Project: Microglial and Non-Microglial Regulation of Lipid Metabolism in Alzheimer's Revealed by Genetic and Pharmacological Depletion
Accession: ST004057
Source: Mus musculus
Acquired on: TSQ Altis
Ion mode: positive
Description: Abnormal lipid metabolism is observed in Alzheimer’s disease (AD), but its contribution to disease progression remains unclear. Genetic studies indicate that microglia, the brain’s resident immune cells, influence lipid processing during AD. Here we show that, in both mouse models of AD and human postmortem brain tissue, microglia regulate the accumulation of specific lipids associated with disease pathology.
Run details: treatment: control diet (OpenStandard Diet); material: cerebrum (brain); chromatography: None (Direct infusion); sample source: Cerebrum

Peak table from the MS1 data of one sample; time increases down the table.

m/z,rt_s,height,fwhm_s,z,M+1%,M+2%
875.6,377,1.7e5,24,-,-,-
913.2,377,1.5e5,6,-,-,-
943.6,377,1.5e5,11,-,-,-
644.4,377,1.4e5,23,-,-,-
671.2,377,1.4e5,11,-,-,-
921.7,377,1.4e5,26,-,-,-
993.5,377,1.3e5,27,-,-,-
927.3,377,1.2e5,15,-,-,-
630.6,378,1.8e5,11,-,-,-
678.1,378,1.7e5,15,-,-,-
883.2,378,1.3e5,6,-,-,-
665.8,378,1.3e5,12,-,-,-
964.4,378,1.3e5,16,-,-,-
975.0,378,1.2e5,12,-,-,-
635.3,379,1.9e5,23,-,-,-
863.5,379,1.8e5,24,-,-,-
609.0,379,1.7e5,6,-,-,-
947.5,379,1.5e5,26,-,-,-
946.8,379,1.5e5,24,-,-,-
967.6,379,1.4e5,21,-,-,-
985.1,379,1.4e5,27,-,-,-
966.8,379,1.3e5,15,1,95,-
994.0,379,1.2e5,14,-,-,-
983.6,379,1.1e5,23,-,-,-
882.1,379,9.3e4,8,-,-,-
978.1,379,8.3e4,4,-,-,-
892.3,380,1.8e5,12,-,-,-
916.3,380,1.6e5,21,-,-,-
686.5,380,1.5e5,52,-,-,-
999.4,380,1.5e5,21,-,-,-
988.9,380,1.4e5,17,-,-,-
985.8,380,1.4e5,21,1,96,-
977.4,380,1.4e5,18,-,-,-
626.5,380,1.3e5,13,-,-,-
859.2,381,1.7e5,7,-,-,-
901.6,381,1.6e5,26,-,-,-
627.4,381,1.6e5,14,-,-,-
873.9,381,1.6e5,16,-,-,-
918.4,381,1.5e5,20,-,-,-
872.1,381,1.5e5,18,-,-,-
616.2,381,1.4e5,17,-,-,-
936.9,381,1.3e5,6,-,-,-
890.2,382,1.9e5,5,-,-,-
921.0,382,1.6e5,10,-,-,-
868.1,382,1.6e5,8,-,-,-
958.4,382,1.6e5,17,-,-,-
988.5,382,1.4e5,16,-,-,-
916.7,382,1.4e5,21,-,-,-
992.3,382,1.4e5,19,-,-,-
961.8,382,1.4e5,21,-,-,-
968.5,382,1.4e5,19,-,-,-
940.3,382,1.3e5,5,-,-,-
636.0,382,1.3e5,10,-,-,-
948.8,382,1.2e5,16,-,-,-
657.5,382,1.9e5,17,-,-,-
649.4,382,1.9e5,22,-,-,-
904.8,382,1.8e5,8,-,-,-
640.0,382,1.7e5,9,-,-,-
876.1,382,1.7e5,6,-,-,-
866.9,382,1.5e5,11,-,-,-
604.7,382,1.5e5,8,-,-,-
964.9,382,1.5e5,18,1,92,-
656.0,382,1.3e5,16,-,-,-
953.8,382,1.1e5,7,-,-,-
983.3,382,1.1e5,10,-,-,-
648.5,383,1.9e5,14,-,-,-
911.6,383,1.7e5,23,-,-,-
891.6,383,1.7e5,13,-,-,-
664.9,383,1.6e5,15,-,-,-
610.2,383,1.6e5,22,-,-,-
875.1,383,1.5e5,10,-,-,-
973.7,383,1.5e5,23,-,-,-
997.6,383,1.4e5,23,-,-,-
906.2,383,1.4e5,18,-,-,-
897.1,383,9.3e4,4,-,-,-
668.4,384,1.9e5,10,-,-,-
898.7,384,1.8e5,5,-,-,-
645.2,384,1.8e5,17,-,-,-
927.7,384,1.7e5,22,-,-,-
622.3,384,1.6e5,20,-,-,-
943.3,384,1.6e5,7,-,-,-
922.6,384,1.5e5,23,-,-,-
990.5,384,1.5e5,20,-,-,-
889.5,384,1.4e5,26,-,-,-
651.0,384,1.4e5,4,-,-,-
658.2,384,1.3e5,29,-,-,-
613.7,384,1.3e5,9,-,-,-
996.7,384,1.3e5,10,-,-,-
902.3,385,1.7e5,16,-,-,-
920.1,385,1.6e5,14,-,-,-
721.7,385,1.6e5,6,-,-,-
948.5,385,1.5e5,23,1,92,-
934.4,385,1.5e5,29,-,-,-
939.7,385,1.4e5,23,-,-,-
963.9,385,1.4e5,19,-,-,-
960.7,385,1.3e5,21,-,-,-
866.0,385,1.1e5,10,-,-,-
714.9,385,1.0e5,6,-,-,-
634.4,386,1.7e5,14,-,-,-
652.4,386,1.6e5,23,-,-,-
